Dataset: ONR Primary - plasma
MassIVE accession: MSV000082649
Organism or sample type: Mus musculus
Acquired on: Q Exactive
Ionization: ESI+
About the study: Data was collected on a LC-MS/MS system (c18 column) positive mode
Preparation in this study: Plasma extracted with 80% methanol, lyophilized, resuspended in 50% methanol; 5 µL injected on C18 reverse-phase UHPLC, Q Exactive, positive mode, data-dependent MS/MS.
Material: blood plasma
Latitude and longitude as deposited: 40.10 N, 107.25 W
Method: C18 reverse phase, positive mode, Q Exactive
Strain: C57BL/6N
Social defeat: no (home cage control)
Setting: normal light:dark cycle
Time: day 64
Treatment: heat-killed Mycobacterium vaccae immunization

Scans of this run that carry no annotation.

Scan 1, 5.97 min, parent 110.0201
Product m/z: 67.0545, 69.0450, 69.0701, 69.9343, 72.9373, 77.9990, 81.0699, 86.0066, 87.0041, 90.9476, 96.0093, 97.0092
abundance: 53, 15, 12, 13, 128, 84, 15, 13, 1000, 47, 109, 10

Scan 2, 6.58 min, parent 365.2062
Product m/z: 62.9821, 77.9689, 116.9924, 172.0465, 225.0863, 253.0805, 313.0259, 347.1947, 365.2060
abundance: 129, 13, 9, 36, 11, 87, 9, 92, 1000

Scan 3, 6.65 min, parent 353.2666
Product m/z: 51.9265, 113.8582, 113.8664, 230.1398, 271.7854, 353.2658
abundance: 54, 66, 76, 111, 74, 1000

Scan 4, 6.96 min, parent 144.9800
Product m/z: 62.9294, 103.9556, 121.9661, 122.9700, 144.9821
abundance: 200, 126, 1000, 16, 28

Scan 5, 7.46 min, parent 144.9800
Product m/z: 62.9294, 103.9555, 121.9660, 122.9702, 144.9821
abundance: 171, 128, 1000, 13, 33

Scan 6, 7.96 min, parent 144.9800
Product m/z: 62.9294, 80.9395, 103.9555, 121.9661, 122.9698, 144.9821
abundance: 184, 11, 139, 1000, 16, 30

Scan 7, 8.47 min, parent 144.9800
Product m/z: 62.9294, 103.9555, 121.9661, 122.9699, 144.9821
abundance: 194, 141, 1000, 16, 32

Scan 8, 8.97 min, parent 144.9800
Product m/z: 62.9294, 103.9555, 121.9661, 122.9698, 144.9821
abundance: 188, 142, 1000, 15, 31

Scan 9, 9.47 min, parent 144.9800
Product m/z: 62.9295, 103.9556, 121.9661, 122.9694, 144.9823
abundance: 193, 140, 1000, 15, 29

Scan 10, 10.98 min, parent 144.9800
Product m/z: 54.0806, 56.9575, 62.9295, 92.9116, 103.9556, 109.9413, 121.9661, 138.1385, 139.9660, 144.9822
abundance: 13, 17, 186, 21, 111, 18, 1000, 16, 17, 16

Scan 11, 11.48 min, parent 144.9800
Product m/z: 62.9294, 103.9555, 120.9647, 121.9661, 144.9823
abundance: 175, 135, 11, 1000, 34

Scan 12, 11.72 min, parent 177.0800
Product m/z: 57.0700, 133.0766, 135.0549, 135.0662, 135.0918, 136.0865, 137.0711, 149.0826, 149.1069, 150.0666, 177.0767
abundance: 50, 65, 73, 129, 76, 115, 90, 82, 74, 86, 1000

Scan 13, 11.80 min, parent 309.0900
Product m/z: 90.9767, 121.9663, 138.9929, 144.9822, 186.9927, 204.0192, 210.0087, 227.0352, 228.0193, 229.0148, 245.0457, 251.0358, 268.0615, 269.0649, 309.0881
abundance: 10, 46, 29, 11, 30, 37, 42, 152, 123, 126, 29, 29, 1000, 48, 91
